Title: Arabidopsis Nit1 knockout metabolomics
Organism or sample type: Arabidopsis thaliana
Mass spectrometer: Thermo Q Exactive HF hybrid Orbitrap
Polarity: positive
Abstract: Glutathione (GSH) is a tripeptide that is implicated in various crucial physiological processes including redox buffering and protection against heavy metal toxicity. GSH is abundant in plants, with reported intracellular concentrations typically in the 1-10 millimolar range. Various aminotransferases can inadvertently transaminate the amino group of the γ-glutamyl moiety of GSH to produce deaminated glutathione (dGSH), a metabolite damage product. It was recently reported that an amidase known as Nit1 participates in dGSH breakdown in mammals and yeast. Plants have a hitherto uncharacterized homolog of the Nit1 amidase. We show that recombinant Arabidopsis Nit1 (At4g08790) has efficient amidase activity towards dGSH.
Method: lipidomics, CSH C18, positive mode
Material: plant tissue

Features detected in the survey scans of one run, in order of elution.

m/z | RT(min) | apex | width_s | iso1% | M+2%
680.6219 | 10.40 | 5.8e5 | 5 | - | -
848.7717 | 10.40 | 5.3e6 | 4 | 61 | 23
477.4462 | 10.40 | 2.3e6 | 5 | - | -
853.7270 | 10.40 | 1.9e6 | 4 | 65 | 18
750.7134 | 10.40 | 1.9e6 | 4 | - | -
755.6689 | 10.40 | 7.9e5 | 4 | - | -
411.4006 | 10.40 | 7.3e5 | 4 | - | -
132.1385 | 10.40 | 5.6e5 | 76 | - | -
214.0803 | 10.43 | 1.6e6 | 17 | - | -
751.7169 | 10.43 | 1.1e6 | 4 | 25 | -
478.4495 | 10.43 | 8.4e5 | 4 | - | -
879.7426 | 10.43 | 2.9e6 | 4 | 66 | 16
836.7294 | 10.43 | 9.6e5 | 4 | 64 | 27
216.9230 | 10.43 | 7.5e5 | 7 | - | -
413.2667 | 10.44 | 2.0e6 | 6 | 30 | 4
992.8829 | 10.45 | 7.6e5 | 4 | 76 | 39
712.6974 | 10.45 | 6.4e5 | 3 | 45 | -
317.1153 | 10.45 | 5.6e5 | 5 | - | -
323.1971 | 10.45 | 5.2e5 | 9 | - | -
352.2489 | 10.45 | 5.2e5 | 12 | - | -
279.1775 | 10.45 | 5.0e5 | 84 | - | -
920.8594 | 10.47 | 7.8e5 | 4 | 57 | 24
129.1024 | 10.47 | 5.2e5 | 59 | - | -
214.1019 | 10.48 | 1.3e6 | 23 | - | -
905.7583 | 10.50 | 3.0e6 | 6 | 68 | 21
711.6064 | 10.50 | 4.3e6 | 4 | 54 | 14
689.6246 | 10.50 | 1.1e6 | 3 | 66 | -
996.8975 | 10.50 | 9.7e5 | 3 | 64 | 23
327.3049 | 10.50 | 8.4e5 | 4 | 26 | -
271.2424 | 10.50 | 8.3e5 | 4 | 14 | -
311.2737 | 10.50 | 6.9e5 | 2 | 9 | -
947.7464 | 10.50 | 6.2e5 | 4 | - | -
685.5905 | 10.53 | 5.0e6 | 4 | - | -
727.6286 | 10.53 | 1.7e6 | 4 | 16 | -
299.2736 | 10.53 | 1.5e6 | 4 | - | -
203.1796 | 10.53 | 1.3e6 | 4 | 21 | -
205.1955 | 10.53 | 8.5e5 | 4 | - | -
413.8019 | 10.53 | 7.4e5 | 5 | 44 | -
217.1952 | 10.53 | 7.3e5 | 5 | - | -
219.2110 | 10.53 | 7.0e5 | 4 | - | -
339.3051 | 10.53 | 6.9e5 | 4 | 17 | -
687.5970 | 10.53 | 6.3e5 | 5 | - | -
163.1482 | 10.53 | 5.7e5 | 3 | - | -
191.1796 | 10.53 | 5.1e5 | 5 | - | -
395.3675 | 10.53 | 6.2e5 | 5 | 41 | -
279.2320 | 10.54 | 9.5e5 | 4 | 21 | -
245.2268 | 10.54 | 6.2e5 | 5 | - | -
399.3989 | 10.54 | 6.2e5 | 3 | - | -
694.6509 | 10.55 | 3.6e6 | 3 | 60 | 14
686.5939 | 10.55 | 2.4e6 | 5 | - | -
699.6063 | 10.55 | 1.9e6 | 3 | 53 | 12
677.6244 | 10.55 | 8.1e5 | 3 | 37 | -
724.6987 | 10.55 | 5.3e5 | 3 | 57 | -
952.8343 | 10.56 | 4.1e6 | 5 | 70 | 24
957.7894 | 10.56 | 1.4e6 | 4 | 58 | 24
880.7919 | 10.60 | 5.4e6 | 3 | 65 | 23
413.2667 | 10.60 | 2.2e6 | 7 | - | -
698.6829 | 10.60 | 1.1e6 | 3 | 50 | 16
885.7476 | 10.60 | 9.8e5 | 3 | 65 | 22
795.7005 | 10.60 | 6.7e5 | 4 | 66 | 12
790.7450 | 10.61 | 1.8e6 | 4 | 55 | 19
216.9230 | 10.61 | 7.0e5 | 9 | - | -
131.1625 | 10.62 | 2.7e6 | 3 | 3 | -
1022.8912 | 10.65 | 4.3e6 | 5 | 80 | 32
409.3834 | 10.65 | 2.7e6 | 3 | 29 | -
816.7605 | 10.65 | 2.6e6 | 3 | 63 | 23
1027.8462 | 10.65 | 2.1e6 | 4 | 73 | 24
782.7608 | 10.65 | 2.0e6 | 3 | 54 | 12
749.6240 | 10.65 | 1.8e6 | 3 | 49 | 16
784.5497 | 10.65 | 1.2e6 | 5 | 60 | 15
787.7157 | 10.65 | 1.1e6 | 3 | 52 | -
392.7784 | 10.65 | 1.1e6 | 5 | 35 | -
324.2172 | 10.65 | 1.0e6 | 7 | - | -
821.7158 | 10.65 | 9.8e5 | 3 | 73 | -
226.9516 | 10.65 | 8.6e5 | 11 | - | -
425.8018 | 10.65 | 7.8e5 | 4 | 63 | -
978.8493 | 10.65 | 6.8e5 | 4 | 57 | 29
414.2701 | 10.65 | 6.6e5 | 7 | - | -
338.3421 | 10.65 | 5.3e5 | 8 | - | -
410.7783 | 10.66 | 1.5e6 | 4 | 42 | -
847.7315 | 10.66 | 2.9e6 | 4 | 62 | 23
889.5483 | 10.66 | 6.0e5 | 4 | 122 | -
463.4302 | 10.66 | 5.1e5 | 4 | 45 | -
214.1013 | 10.71 | 1.2e6 | 10 | - | -
702.6161 | 10.71 | 6.2e5 | 4 | - | -
173.6594 | 10.72 | 1.4e6 | 4 | - | -
175.1487 | 10.72 | 8.4e5 | 4 | - | -
173.9102 | 10.72 | 7.6e5 | 4 | - | -
147.1170 | 10.72 | 7.3e5 | 4 | - | -
135.1169 | 10.72 | 6.1e5 | 4 | - | -
327.3048 | 10.72 | 6.1e5 | 9 | 16 | -
149.1326 | 10.72 | 5.3e5 | 4 | - | -
1073.9999 | 10.73 | 1.8e6 | 3 | 90 | 35
243.2110 | 10.73 | 1.2e6 | 3 | 11 | -
285.2579 | 10.73 | 1.2e6 | 3 | 23 | -
161.1326 | 10.73 | 1.1e6 | 4 | - | -
299.2736 | 10.73 | 1.0e6 | 4 | 30 | -
715.5797 | 10.73 | 1.0e6 | 5 | 50 | 26
562.5354 | 10.73 | 9.8e5 | 4 | 44 | -
173.6642 | 10.73 | 9.7e5 | 4 | 15 | -
795.6995 | 10.73 | 8.8e5 | 4 | 44 | -
257.2266 | 10.73 | 7.5e5 | 4 | - | -
677.6245 | 10.73 | 6.9e5 | 5 | 64 | -
492.4052 | 10.73 | 5.6e5 | 32 | - | -
173.9150 | 10.73 | 5.4e5 | 3 | - | -
778.7443 | 10.73 | 1.6e6 | 4 | 59 | -
885.7469 | 10.76 | 1.1e6 | 4 | 70 | 19
132.1384 | 10.76 | 6.0e5 | 36 | - | -
876.8029 | 10.77 | 2.7e6 | 7 | - | -
997.7994 | 10.77 | 2.4e6 | 3 | 79 | 31
747.6084 | 10.77 | 2.2e6 | 3 | 62 | -
850.7871 | 10.77 | 1.3e6 | 3 | 59 | 21
613.5710 | 10.77 | 9.8e5 | 3 | 44 | -
395.3675 | 10.77 | 9.4e5 | 11 | 37 | -
380.2799 | 10.77 | 9.3e5 | 86 | - | -
738.7135 | 10.77 | 6.9e5 | 4 | 63 | -
808.5496 | 10.77 | 6.4e5 | 5 | 42 | -
1004.8440 | 10.77 | 6.2e5 | 4 | 74 | 14
747.6813 | 10.77 | 5.9e5 | 6 | 74 | -
878.8092 | 10.77 | 5.6e5 | 6 | - | -
279.1415 | 10.77 | 5.5e5 | 138 | - | -
856.7912 | 10.78 | 5.0e5 | 4 | 78 | -
411.3993 | 10.79 | 7.4e5 | 7 | 36 | -
410.3867 | 10.80 | 7.2e5 | 6 | - | -
907.7737 | 10.83 | 3.9e6 | 4 | 55 | 18
409.3833 | 10.83 | 1.7e6 | 6 | - | -
877.8060 | 10.83 | 1.7e6 | 6 | - | -
881.7564 | 10.83 | 8.5e5 | 6 | 63 | 26
749.6961 | 10.83 | 5.5e5 | 6 | - | -
835.7312 | 10.83 | 5.2e5 | 5 | 58 | -
933.7895 | 10.84 | 4.1e6 | 4 | 65 | 21
830.7761 | 10.84 | 2.7e6 | 4 | 67 | 23
150.0268 | 10.85 | 3.6e6 | 2 | - | -
279.1527 | 10.85 | 8.5e5 | 4 | 11 | -
849.5848 | 10.86 | 6.2e5 | 5 | - | -
424.7941 | 10.88 | 3.1e6 | 4 | 56 | -
959.8054 | 10.89 | 3.9e6 | 3 | 62 | 23
848.5813 | 10.89 | 1.3e6 | 5 | - | -
324.2172 | 10.89 | 7.9e5 | 45 | - | -
990.8645 | 10.89 | 7.4e5 | 4 | 77 | -
414.2701 | 10.89 | 7.1e5 | 12 | 10 | -
822.5661 | 10.89 | 6.4e5 | 3 | 38 | -
167.0341 | 10.89 | 5.7e5 | 6 | - | -
411.7863 | 10.90 | 1.4e6 | 5 | 51 | -
701.6221 | 10.93 | 1.1e6 | 3 | 46 | 13
983.8211 | 10.93 | 9.6e5 | 3 | 70 | 54
978.8649 | 10.93 | 3.7e6 | 4 | 80 | 45
696.6669 | 10.93 | 1.2e6 | 3 | 51 | 24
939.9125 | 10.95 | 7.8e5 | 3 | 80 | 24
613.5716 | 10.96 | 1.7e6 | 4 | 49 | 14
806.5346 | 10.96 | 1.4e6 | 6 | 40 | 19
423.3990 | 10.96 | 1.3e6 | 4 | 33 | -
868.8282 | 10.96 | 1.2e6 | 3 | - | -
409.3834 | 10.96 | 7.4e5 | 5 | 38 | -
383.3680 | 10.96 | 5.3e5 | 4 | 20 | -
890.7638 | 10.96 | 5.2e5 | 3 | 48 | -
913.7786 | 10.96 | 2.4e6 | 5 | 70 | 32
403.7707 | 10.96 | 1.0e6 | 5 | - | -
630.5982 | 10.96 | 5.0e5 | 4 | 49 | -
214.1019 | 10.97 | 1.4e6 | 20 | - | -
150.0269 | 10.99 | 4.0e6 | 9 | - | -
830.7764 | 10.99 | 2.6e6 | 4 | 57 | 19
835.7322 | 10.99 | 5.3e5 | 4 | 75 | -
404.2724 | 11.00 | 5.6e5 | 5 | 37 | -
392.7786 | 11.01 | 5.6e5 | 4 | 36 | -
844.7921 | 11.02 | 9.3e5 | 5 | - | -
784.5500 | 11.02 | 7.1e5 | 4 | 38 | -
870.8043 | 11.02 | 5.5e5 | 5 | 74 | -
562.5355 | 11.04 | 1.3e6 | 4 | - | -
463.4305 | 11.04 | 7.0e5 | 4 | 41 | -
823.7315 | 11.05 | 5.1e6 | 4 | 62 | -
845.7940 | 11.05 | 7.4e5 | 4 | 64 | 12
327.3050 | 11.05 | 7.0e5 | 4 | - | -
726.7135 | 11.05 | 6.9e5 | 4 | - | -
395.3677 | 11.05 | 7.1e5 | 4 | 35 | -
825.7384 | 11.06 | 1.1e6 | 4 | - | -
214.1056 | 11.06 | 6.3e5 | 4 | - | -
780.7603 | 11.07 | 8.4e5 | 4 | 65 | -
851.6003 | 11.07 | 6.5e5 | 5 | - | -
214.1021 | 11.09 | 1.3e6 | 7 | - | -
426.8052 | 11.09 | 5.3e5 | 5 | 30 | -
425.8018 | 11.12 | 3.7e6 | 5 | 52 | -
913.7785 | 11.12 | 1.9e6 | 3 | 81 | 25
850.5969 | 11.12 | 1.3e6 | 5 | - | -
613.5718 | 11.12 | 6.7e5 | 3 | - | -
214.1056 | 11.14 | 5.0e5 | 3 | - | -
397.3833 | 11.14 | 4.9e6 | 4 | 32 | 4
562.5353 | 11.16 | 9.2e5 | 4 | 36 | -
129.1024 | 11.16 | 5.4e5 | 59 | - | -
904.8341 | 11.17 | 4.1e6 | 6 | 63 | 23
546.5122 | 11.17 | 3.4e6 | 5 | 21 | -
953.8101 | 11.17 | 2.4e6 | 5 | 79 | 27
1025.8309 | 11.17 | 2.1e6 | 9 | 74 | -
747.6085 | 11.17 | 1.7e6 | 8 | - | -
681.6345 | 11.17 | 1.3e6 | 5 | 51 | 19
878.8186 | 11.17 | 7.7e5 | 4 | 68 | 22
327.3049 | 11.17 | 6.6e5 | 4 | 12 | -
698.6614 | 11.17 | 5.5e5 | 3 | 52 | -
1023.8855 | 11.17 | 5.4e5 | 6 | - | -
870.8074 | 11.18 | 7.8e5 | 4 | 66 | -
